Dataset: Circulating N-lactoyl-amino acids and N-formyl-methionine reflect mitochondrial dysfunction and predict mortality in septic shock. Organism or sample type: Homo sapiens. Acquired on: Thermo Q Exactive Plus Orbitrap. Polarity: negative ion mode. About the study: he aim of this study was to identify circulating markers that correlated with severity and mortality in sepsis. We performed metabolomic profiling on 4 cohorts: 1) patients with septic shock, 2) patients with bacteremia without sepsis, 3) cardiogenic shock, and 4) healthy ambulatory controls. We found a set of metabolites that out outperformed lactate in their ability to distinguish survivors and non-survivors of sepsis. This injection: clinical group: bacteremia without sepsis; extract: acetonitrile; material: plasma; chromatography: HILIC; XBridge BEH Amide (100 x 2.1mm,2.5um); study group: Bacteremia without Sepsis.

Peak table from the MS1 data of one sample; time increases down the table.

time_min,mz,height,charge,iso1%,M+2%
7.15,349.089,5.0e4,-,-,-
7.17,203.068,8.5e4,-,-,-
7.17,700.713,6.2e4,2,54,-
7.17,382.994,3.3e4,-,-,-
7.19,722.708,2.5e5,2,89,-
7.19,733.700,4.6e4,2,74,-
7.19,240.001,3.1e4,-,-,-
7.19,783.688,2.3e4,-,-,-
7.22,221.060,5.3e4,-,-,-
7.22,213.002,4.5e4,-,-,-
7.24,368.059,6.7e4,-,-,-
7.26,216.919,3.4e4,-,-,-
7.26,500.917,2.2e4,-,-,-
7.28,141.023,3.6e4,-,-,-
7.34,165.040,1.6e5,-,-,-
7.34,105.019,2.9e4,-,-,-
7.37,345.015,4.3e4,-,-,-
7.37,204.913,3.1e4,-,-,-
7.37,352.946,2.5e4,-,-,-
7.39,310.979,3.4e4,-,-,-
7.39,476.989,3.2e4,-,-,-
7.41,263.013,1.1e5,-,-,-
7.41,446.964,4.3e4,-,-,-
7.41,135.971,2.8e4,-,-,-
7.41,162.049,2.8e4,-,-,-
7.41,147.041,2.3e4,-,-,-
7.43,146.046,1.2e5,-,-,-
7.43,270.943,3.7e4,-,-,-
7.43,240.947,2.8e4,-,-,-
7.45,274.141,2.7e4,-,-,-
7.47,220.945,8.3e4,-,-,-
7.47,200.945,4.0e4,-,-,-
7.52,246.981,2.3e5,1,6,-
7.52,328.984,8.0e4,-,-,-
7.52,665.215,6.4e4,-,-,-
7.52,191.107,3.2e4,-,-,-
7.52,141.011,3.1e4,-,-,-
7.54,164.978,4.0e4,-,-,-
7.54,182.013,2.7e4,-,-,-
7.56,201.136,2.3e5,1,10,-
7.56,196.983,4.4e4,-,-,-
7.56,410.988,3.4e4,-,-,-
7.56,304.939,3.2e4,-,-,-
7.56,462.938,3.0e4,-,-,-
7.58,286.974,6.9e4,-,-,-
7.58,302.948,4.1e4,-,-,-
7.58,283.139,3.0e4,-,-,-
7.58,141.013,2.7e4,-,-,-
7.58,223.118,2.5e4,-,-,-
7.58,191.039,2.4e4,-,-,-
7.60,204.971,1.5e5,-,-,-
7.60,262.955,8.4e4,-,-,-
7.60,183.016,4.5e4,-,-,-
7.64,167.021,9.3e4,-,-,-
7.67,424.899,2.8e4,-,-,-
7.67,552.983,2.3e4,-,-,-
7.69,182.989,5.2e4,-,-,-
7.69,342.979,3.6e4,-,-,-
7.69,368.976,3.0e4,-,-,-
7.71,433.026,6.2e4,-,-,-
7.71,84.951,2.6e4,-,-,-
7.75,73.030,5.2e5,-,-,-
7.75,181.009,4.8e5,-,-,-
7.75,82.954,7.0e4,-,-,-
7.75,260.892,4.7e4,-,-,-
7.75,136.962,4.1e4,-,-,-
7.75,418.891,3.0e4,-,-,-
7.77,118.952,8.2e4,-,-,-
7.77,295.005,3.0e4,-,-,-
7.77,158.970,2.3e4,-,-,-
7.79,100.986,2.4e5,-,-,-
7.79,380.935,9.3e4,-,-,-
7.79,314.905,9.1e4,-,-,-
7.79,191.039,2.5e4,-,-,-
7.82,298.932,2.4e5,-,-,-
7.82,342.896,5.1e4,-,-,-
7.82,180.952,4.6e4,-,-,-
7.82,402.917,4.4e4,-,-,-
7.82,190.931,4.2e4,-,-,-
7.82,344.959,3.9e4,-,-,-
7.82,456.847,2.5e4,-,-,-
7.82,107.025,2.4e4,-,-,-
7.82,242.965,2.2e4,-,-,-
7.84,260.976,3.6e5,-,-,-
7.86,364.961,1.3e5,-,-,-
7.86,320.914,7.7e4,-,-,-
7.86,396.909,2.6e4,-,-,-
7.88,276.950,5.7e4,-,-,-
7.88,191.110,4.4e4,-,-,-
7.88,440.873,3.3e4,-,-,-
7.88,273.891,2.4e4,-,-,-
7.88,386.943,2.2e4,-,-,-
7.90,132.030,3.4e5,-,-,-
7.90,116.960,3.0e4,-,-,-
7.92,238.911,4.7e4,-,-,-
7.92,358.870,4.7e4,-,-,-
7.92,190.933,4.2e4,-,-,-
7.92,330.902,2.3e4,-,-,-
7.92,478.828,2.3e4,-,-,-
7.92,352.861,2.3e4,-,-,-
